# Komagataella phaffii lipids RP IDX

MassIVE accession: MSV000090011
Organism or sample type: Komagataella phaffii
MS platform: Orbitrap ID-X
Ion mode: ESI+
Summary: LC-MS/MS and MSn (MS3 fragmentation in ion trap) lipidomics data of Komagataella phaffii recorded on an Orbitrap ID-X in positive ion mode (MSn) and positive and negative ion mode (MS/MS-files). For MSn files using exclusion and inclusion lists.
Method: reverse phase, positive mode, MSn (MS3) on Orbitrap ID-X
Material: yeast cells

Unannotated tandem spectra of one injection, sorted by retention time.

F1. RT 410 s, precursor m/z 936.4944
147.0270 0.130; 617.4720 0.332; 618.4830 0.055; 741.5060 0.431; 800.5790 1.000; 801.4810 0.084

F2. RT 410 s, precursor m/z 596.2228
91.0460 0.065; 148.9981 0.162; 166.9110 0.074; 221.0400 0.090; 223.1130 0.192; 280.9771 0.578; 297.0581 0.096; 298.3640 0.067; 299.0620 1.000; 344.9360 0.187; 355.1110 0.398; 356.3700 0.050; 358.9290 0.123; 370.9820 0.302; 414.9991 0.399; 415.3400 0.051; 429.1030 0.093; 461.1711 0.046; 503.1400 0.263; 519.1461 0.220

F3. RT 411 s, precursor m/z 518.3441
104.0281 0.376; 104.9870 0.043; 184.0690 1.000; 258.0760 0.046; 335.2371 0.045

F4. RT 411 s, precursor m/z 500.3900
121.0751 0.644; 125.0720 1.000; 130.9270 0.387; 162.9751 0.594; 441.2581 0.878

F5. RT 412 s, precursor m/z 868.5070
146.9910 0.103; 595.6470 0.108; 617.6670 0.429; 741.5190 0.341; 800.5720 1.000; 801.6110 0.044

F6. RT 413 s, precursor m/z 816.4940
111.0810 0.064; 162.7970 0.415; 294.2910 0.044; 350.6730 0.047; 479.5390 0.047; 595.7310 0.057; 633.2550 0.114; 633.9400 0.066; 757.4510 1.000; 757.8070 0.045; 758.1760 0.071; 758.6971 0.065

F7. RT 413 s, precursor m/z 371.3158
72.9880 0.063; 101.1091 0.268; 111.1340 0.496; 129.1580 1.000; 146.9650 0.227; 355.0810 0.040

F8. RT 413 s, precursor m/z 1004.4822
227.2341 0.044; 417.1730 0.058; 617.4340 0.113; 741.4741 0.318; 800.6180 1.000; 800.9641 0.112; 801.5580 0.045

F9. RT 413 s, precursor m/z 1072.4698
595.4840 0.095; 617.4140 0.200; 741.4070 0.148; 800.5780 1.000; 803.6421 0.063; 868.5640 0.075

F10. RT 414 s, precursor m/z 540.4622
89.0780 0.196; 104.9570 0.071; 121.0640 0.065; 133.0080 0.237; 164.9931 0.306; 165.8700 0.047; 194.9670 0.094; 200.9931 0.142; 208.9490 0.238; 221.9080 0.041; 227.9380 0.059; 265.0250 0.044; 271.1671 1.000; 283.1840 0.094; 292.1630 0.052; 309.3671 0.048; 317.2880 0.077; 327.1861 0.243; 397.2671 0.457; 419.0650 0.096; 419.5001 0.066; 494.0161 0.092

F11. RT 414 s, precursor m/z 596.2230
149.0100 0.119; 167.1500 0.055; 221.0450 0.044; 222.9420 0.123; 281.0080 0.519; 285.2230 0.045; 297.1681 0.041; 299.0591 1.000; 344.9890 0.069; 355.1331 0.324; 371.0471 0.267; 373.0880 0.046; 415.1140 0.269; 429.0410 0.049; 503.1440 0.513; 519.1080 0.155; 579.4800 0.045

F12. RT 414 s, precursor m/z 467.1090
187.9651 0.083; 199.9951 0.092; 202.0270 0.126; 228.0200 0.062; 230.0490 0.107; 263.9911 0.098; 302.1190 0.049; 304.0920 0.047; 313.1051 0.041; 318.1120 0.072; 319.1040 0.180; 346.0700 0.226; 347.0050 0.089; 348.0860 0.297; 357.1551 0.103; 361.1530 0.545; 362.0190 0.079; 389.1200 0.053; 401.1380 0.077; 402.8741 0.046; 403.2930 1.000; 404.2610 0.099; 411.0470 0.105; 433.1880 0.089; 449.4530 0.063; 450.4620 0.057

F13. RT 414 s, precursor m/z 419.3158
71.0670 0.675; 85.0690 0.618; 148.9720 1.000; 293.0250 0.051

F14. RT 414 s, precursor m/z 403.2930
140.0711 0.681; 159.8750 0.218; 186.0440 0.252; 187.9560 0.553; 189.9570 0.186; 192.0850 0.225; 193.9910 0.213; 196.0420 0.257; 200.0910 0.619; 202.0980 0.790; 204.0580 0.400; 205.9500 1.000; 215.9360 0.209; 217.8990 0.241; 219.9070 0.933; 220.2550 0.222; 221.0410 0.297; 226.9401 0.299; 228.2051 0.523; 229.0520 0.416; 262.9491 0.996; 269.9830 0.247; 280.8880 0.336; 304.0930 0.240; 319.0831 0.287; 346.1981 0.798; 347.8791 0.382; 361.2440 0.338

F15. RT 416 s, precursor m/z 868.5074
146.9500 0.093; 595.5591 0.062; 617.5160 0.440; 741.5250 0.280; 800.2401 0.042; 800.5920 1.000; 801.8150 0.050

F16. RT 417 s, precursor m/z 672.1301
105.0140 0.103; 167.0641 0.063; 177.0870 0.045; 223.0051 0.510; 224.9371 0.102; 297.0480 0.046; 299.0620 0.067; 340.8641 0.199; 341.3000 0.041; 344.3240 0.047; 344.7601 0.051; 357.2081 0.064; 358.8800 0.105; 373.3320 0.071; 400.7431 0.088; 415.0140 0.778; 432.9561 0.119; 467.1870 1.000; 467.7610 0.055; 468.1400 0.045; 551.2090 0.152; 551.6161 0.073; 637.1380 0.110; 655.3440 0.166

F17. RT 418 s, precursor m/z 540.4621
73.0950 0.226; 84.8931 0.067; 88.9750 0.301; 121.0790 0.064; 132.9400 0.075; 150.8140 0.045; 156.9850 0.049; 164.9300 0.183; 177.0081 0.074; 200.8030 0.042; 209.0790 0.046; 225.1470 0.106; 226.0530 0.068; 271.1260 1.000; 281.3200 0.125; 286.7360 0.053; 300.9390 0.110; 315.1320 0.078; 327.0630 0.332; 327.3740 0.306; 355.9890 0.052; 397.2931 0.853; 405.1371 0.074; 405.4730 0.058; 495.3350 0.114; 523.4921 0.422; 531.6771 0.160

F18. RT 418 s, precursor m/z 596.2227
149.0440 0.219; 166.9211 0.077; 221.0420 0.135; 223.0890 0.110; 281.0610 0.594; 285.0391 0.066; 299.0190 1.000; 341.0070 0.113; 344.9261 0.165; 354.6831 0.047; 355.1591 0.442; 358.9771 0.193; 371.1390 0.186; 415.0351 0.304; 502.7310 0.041; 503.1430 0.554; 519.0811 0.223

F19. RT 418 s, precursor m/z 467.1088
172.0440 0.049; 187.9341 0.124; 199.9721 0.119; 202.0290 0.105; 230.0320 0.094; 263.9971 0.092; 304.0930 0.053; 318.8230 0.065; 319.1330 0.073; 346.0460 0.262; 347.1770 0.052; 348.1620 0.278; 348.9810 0.044; 357.1400 0.121; 361.1390 0.502; 361.8740 0.086; 389.0910 0.058; 401.0710 0.049; 403.2061 1.000; 404.1470 0.093; 411.0160 0.131; 433.1411 0.142; 449.4690 0.084; 450.4001 0.078

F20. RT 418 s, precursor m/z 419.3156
71.0991 0.552; 84.9721 0.375; 149.0430 1.000

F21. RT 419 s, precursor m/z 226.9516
84.9450 0.223; 90.9590 1.000; 94.9860 0.047; 102.9110 0.048; 121.0440 0.065; 126.0850 0.110; 143.9651 0.131; 158.9211 0.193; 210.1520 0.053

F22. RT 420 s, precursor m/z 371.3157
70.9581 0.165; 83.0830 0.049; 101.0620 0.283; 110.9560 0.613; 129.1261 1.000; 147.0201 0.887; 285.0700 0.055; 303.0180 0.045; 355.0800 0.068

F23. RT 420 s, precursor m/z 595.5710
78.9470 0.629; 81.0211 0.795; 83.0220 0.124; 91.1261 0.224; 93.0711 1.000; 95.0940 0.615; 97.0710 0.119; 107.0660 0.587; 109.1230 0.510; 117.0480 0.102; 119.1441 0.194; 121.0891 0.974; 123.0420 0.085; 131.0411 0.178; 133.1020 0.190; 135.1491 0.458; 145.1300 0.150; 147.0391 0.129; 159.0780 0.168; 161.1641 0.082; 175.1790 0.066; 186.9620 0.082; 201.2390 0.044

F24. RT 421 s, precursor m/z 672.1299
222.9480 0.394; 223.2540 0.169; 225.0460 0.078; 251.1561 0.079; 299.0461 0.067; 341.0260 0.076; 344.8660 0.043; 345.1980 0.076; 357.0520 0.089; 359.0870 0.201; 415.0521 1.000; 431.0660 0.114; 467.0070 0.102; 548.9351 0.043; 636.7781 0.138

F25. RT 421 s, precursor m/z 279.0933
143.0880 0.044; 149.0090 0.722; 167.0520 0.073; 171.0770 0.074; 172.9330 0.054; 191.2400 0.057; 194.8281 0.087; 200.9741 0.144; 218.9070 0.279; 219.2241 0.162; 223.0500 1.000; 232.9710 0.169; 251.0980 0.704; 261.2640 0.051; 262.1110 0.081

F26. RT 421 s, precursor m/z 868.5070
255.2540 0.148; 617.3871 0.188; 617.7660 0.077; 687.7780 0.042; 741.6470 0.210; 742.7701 0.058; 800.6360 1.000

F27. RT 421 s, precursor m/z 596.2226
148.9111 0.096; 167.0730 0.053; 218.9090 0.053; 220.9890 0.062; 223.1721 0.090; 225.1070 0.114; 281.0201 0.855; 296.9940 0.177; 298.7220 0.200; 299.1040 1.000; 299.8961 0.125; 304.8790 0.109; 329.3640 0.051; 339.0370 0.056; 341.0940 0.242; 344.9330 0.077; 355.1100 0.704; 358.9580 0.054; 371.1990 0.339; 393.0680 0.214; 415.0630 0.388; 415.9731 0.075; 501.2460 0.098; 503.0521 0.366; 503.4960 0.084; 503.9240 0.075; 519.2310 0.236; 579.3970 0.139

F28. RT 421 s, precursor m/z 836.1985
250.9310 0.073; 266.9531 0.057; 326.9940 0.061; 341.0441 0.171; 355.0321 0.210; 356.9750 0.061; 371.1241 0.189; 415.0110 0.157; 429.0730 0.138; 430.7970 0.091; 475.1570 0.238; 488.7180 0.073; 489.0810 0.066; 563.0231 1.000; 563.3810 0.093; 579.0081 0.583; 579.3521 0.326; 637.0460 0.065; 653.0920 0.260; 713.3430 0.062; 726.9720 0.052; 727.9440 0.053; 737.8990 0.060; 768.6631 0.122; 785.1650 0.054; 790.7220 0.053; 801.1710 0.521; 819.5940 0.065

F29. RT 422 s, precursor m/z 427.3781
68.9530 0.088; 90.9820 0.161; 111.1140 0.506; 121.1370 0.114; 129.0470 0.613; 131.0040 0.108; 147.0330 0.279; 171.0740 0.130; 175.0580 0.144; 198.9791 0.093; 203.0711 1.000; 207.0000 0.133; 208.9480 0.200; 222.1180 0.287; 226.8020 0.124; 244.8800 0.161; 266.0291 0.131; 269.0310 0.371; 282.7900 0.267; 286.7750 0.124; 315.2600 0.229; 324.2560 0.154; 336.2660 0.273; 351.0291 0.126; 399.7760 0.353; 409.8060 0.202

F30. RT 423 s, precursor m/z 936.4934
105.1380 0.042; 225.2690 0.075; 441.3970 0.062; 500.2760 0.110; 589.2830 0.042; 595.4710 0.102; 606.4950 0.042; 617.4700 0.228; 619.2340 0.057; 704.3930 0.050; 741.4760 0.106; 741.8800 0.061; 743.2170 0.102; 800.5911 1.000; 863.4520 0.089; 936.5010 0.055

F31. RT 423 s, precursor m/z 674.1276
223.1241 0.396; 224.0341 0.131; 225.1630 0.292; 226.1040 0.076; 227.0660 0.115; 261.9490 0.063; 281.0490 0.050; 299.0880 0.153; 301.1670 0.051; 308.7641 0.051; 344.9070 0.134; 347.1070 0.061; 358.0610 0.059; 359.0951 0.353; 360.6550 0.125; 415.0630 0.251; 415.8741 0.152; 416.1860 0.280; 416.9791 1.000; 417.8150 0.072; 432.0171 0.087; 433.2681 0.114; 434.9071 0.101; 435.2610 0.077; 444.9750 0.055; 545.3531 0.086; 566.8800 0.053; 639.0181 0.217

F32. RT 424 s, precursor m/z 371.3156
71.0990 0.124; 101.1201 0.484; 111.0731 0.795; 129.0661 1.000; 133.1610 0.069; 147.0550 0.562; 313.2660 0.054; 354.9930 0.049

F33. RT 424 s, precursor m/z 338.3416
69.0821 0.196; 71.0940 0.145; 79.0100 0.066; 80.9090 0.098; 83.0010 0.135; 85.0240 0.116; 95.0770 0.173; 97.0180 0.104; 123.1110 0.068; 135.0460 0.088; 142.1460 0.217; 149.1910 0.092; 155.2020 0.148; 162.8980 0.095; 164.8030 0.084; 171.1770 0.298; 177.0790 0.100; 194.9330 0.089; 207.0110 0.163; 251.3180 0.120; 255.0911 0.129; 278.0390 0.065; 279.1100 0.150; 296.1441 0.445; 302.9090 0.125; 321.3181 1.000

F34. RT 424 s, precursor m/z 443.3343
71.0190 0.233; 89.0620 0.299; 91.9120 0.103; 116.8921 0.118; 120.9290 0.057; 129.0941 0.145; 132.9710 0.234; 147.0980 0.186; 165.1260 0.250; 203.1550 0.439; 239.1200 0.108; 269.1100 0.346; 277.1390 0.296; 314.9500 0.325; 315.2500 1.000; 315.8680 0.121; 325.1960 0.064; 356.1970 0.070; 408.9940 0.148; 427.1750 0.546

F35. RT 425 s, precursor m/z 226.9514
84.9380 0.129; 90.9991 1.000; 125.9740 0.051; 139.1301 0.040; 143.9220 0.103; 158.8651 0.138; 162.9990 0.057; 209.0510 0.041

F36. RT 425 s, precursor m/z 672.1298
89.1200 0.047; 105.0290 0.066; 133.0030 0.057; 221.0040 0.116; 223.0050 0.755; 223.8641 0.045; 224.9540 0.164; 227.0100 0.059; 280.9840 0.048; 299.0410 0.166; 341.2130 0.244; 344.8201 0.082; 356.8340 0.043; 357.1901 0.095; 358.4440 0.052; 359.0370 0.232; 373.1141 0.071; 415.0421 1.000; 415.4290 0.043; 419.4671 0.049; 433.0360 0.122; 447.0041 0.062; 460.8870 0.104; 549.0251 0.109; 551.2300 0.046; 637.0250 0.366; 655.1970 0.074; 655.5461 0.048

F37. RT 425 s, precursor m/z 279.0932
81.0280 0.063; 85.8870 0.091; 86.8800 0.123; 90.9260 0.078; 109.0050 0.140; 110.9180 0.093; 125.8930 0.056; 148.9460 0.957; 164.9250 0.181; 167.1890 0.381; 175.0260 0.072; 178.9450 0.118; 195.0570 0.348; 200.9701 0.163; 219.1300 0.721; 220.9690 0.067; 223.1141 0.863; 233.1540 0.230; 250.7870 1.000; 251.1900 0.558

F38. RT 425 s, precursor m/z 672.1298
281.0230 0.067; 356.9000 0.100; 415.0150 0.552; 430.9690 0.106; 431.2930 0.086; 433.0500 0.172; 551.3260 0.078; 637.1240 0.377; 655.1900 1.000; 655.8940 0.041

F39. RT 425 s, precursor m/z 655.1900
87.0480 0.090; 105.1351 0.384; 121.0770 0.090; 146.8301 0.066; 148.9630 0.239; 207.0011 0.422; 208.9790 0.211; 221.0901 0.091; 223.1290 0.959; 225.0541 0.263; 268.9340 0.107; 280.7680 0.178; 281.1120 0.815; 299.1150 0.170; 300.3400 0.095; 325.0300 0.149; 325.7550 0.072; 326.9500 0.591; 340.9820 1.000; 341.9021 0.065; 344.8570 0.193; 359.1641 0.247; 400.8921 0.254; 401.9370 0.166; 415.0080 0.333; 460.8440 0.163

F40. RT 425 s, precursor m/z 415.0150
73.0700 0.779; 326.8820 1.000; 344.8810 0.330; 345.3781 0.292; 382.9061 0.062; 399.2940 0.047

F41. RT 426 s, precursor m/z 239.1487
58.0350 0.210; 81.0610 0.283; 90.9171 0.583; 133.0081 1.000; 135.1070 0.260; 138.0241 0.216; 151.1260 0.138; 165.8470 0.131; 179.0350 0.398

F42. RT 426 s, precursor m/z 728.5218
227.2250 0.491; 269.2440 0.125; 372.1330 0.120; 399.9060 0.096; 424.9550 0.102; 447.0301 0.099; 459.2180 0.260; 486.4350 0.072; 489.4720 0.097; 490.3140 0.150; 494.3480 0.138; 500.9810 0.081; 517.1631 0.094; 524.4930 0.191; 579.3150 0.080; 592.8410 0.399; 656.9590 0.080; 660.8781 0.416; 661.3380 0.099; 678.7750 0.101; 682.5060 0.080; 686.7200 0.144; 693.4270 0.132; 702.0281 0.199; 705.2930 0.192; 706.1360 0.090; 710.4551 0.271; 711.6360 1.000

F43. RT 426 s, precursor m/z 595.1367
104.9930 0.061; 223.0450 0.236; 224.9270 0.069; 252.9380 0.045; 281.0511 0.721; 281.7490 0.055; 284.8430 0.093; 297.1331 0.223; 298.2310 0.115; 299.0140 1.000; 323.7130 0.046; 355.0140 0.655; 370.9850 0.058

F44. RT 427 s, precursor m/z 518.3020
83.0090 0.052; 104.0530 0.464; 124.8530 0.062; 184.0690 1.000; 263.2730 0.061

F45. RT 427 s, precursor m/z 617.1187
224.0881 0.310; 225.0440 0.403; 225.8730 0.462; 226.9960 0.216; 228.1010 0.213; 283.1161 0.516; 284.0450 0.729; 284.7900 0.092; 285.2190 0.154; 286.0941 0.330; 298.9620 0.434; 300.1001 1.000; 300.9361 0.666; 302.2480 0.525; 302.9910 0.507; 304.0790 0.314; 310.0510 0.126; 354.9450 0.133; 356.0880 0.347; 357.0760 0.498; 358.1450 0.231; 358.9490 0.781; 360.0731 0.400; 368.9350 0.176; 377.0461 0.235; 503.3730 0.169; 510.0840 0.238; 582.3400 0.088

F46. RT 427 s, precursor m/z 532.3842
89.0201 0.308; 100.0700 0.043; 108.0920 0.044; 133.0290 0.241; 167.0930 0.090; 209.1121 0.054; 277.0730 0.172; 289.1681 0.055; 297.1780 0.052; 298.7450 0.059; 314.9910 0.083; 315.2971 0.070; 321.1070 0.220; 322.0350 0.052; 327.8790 0.049; 328.7330 0.070; 383.0210 0.048; 391.7491 0.101; 397.0900 0.045; 403.2290 0.210; 407.0070 0.045; 515.3660 1.000

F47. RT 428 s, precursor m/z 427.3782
71.0550 0.092; 85.0140 0.102; 101.0450 0.031; 111.1341 0.107; 129.1471 0.224; 133.0130 0.036; 156.0030 0.053; 185.0670 0.027; 222.8970 0.022; 269.1840 0.032; 280.0500 0.052; 324.6841 0.063; 328.9630 0.026; 387.1190 0.043; 410.1400 0.054; 427.3781 1.000

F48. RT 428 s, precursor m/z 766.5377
486.3181 0.250; 488.2530 0.060; 500.0990 0.074; 500.4100 0.045; 502.3941 0.163; 504.2750 0.159; 506.4151 0.177; 518.1610 0.108; 518.5161 0.121; 520.3580 0.203; 583.5311 0.067; 595.4330 0.055; 595.8070 0.072; 596.5450 0.969; 597.1431 0.072; 597.5900 1.000; 599.1591 0.050; 698.5480 0.042; 719.8120 0.041; 749.4011 0.082

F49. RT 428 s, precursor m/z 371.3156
72.9760 0.056; 91.0050 0.070; 101.1311 0.217; 111.0940 0.446; 129.0441 1.000; 133.0500 0.055; 147.0720 0.893; 241.1920 0.100; 284.7880 0.085; 303.1150 0.049; 354.9680 0.120

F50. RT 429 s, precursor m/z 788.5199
146.9780 0.327; 244.9461 0.058; 322.9690 0.067; 378.8020 0.089; 486.3620 0.043; 491.4220 0.040; 583.5740 0.436; 605.4990 1.000; 605.8911 0.283; 606.3661 0.054; 729.4750 0.916; 771.7571 0.057

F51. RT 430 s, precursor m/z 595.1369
223.0770 0.328; 225.1121 0.071; 280.9911 0.647; 297.1281 0.277; 299.0660 1.000; 355.0300 0.655; 355.7990 0.042
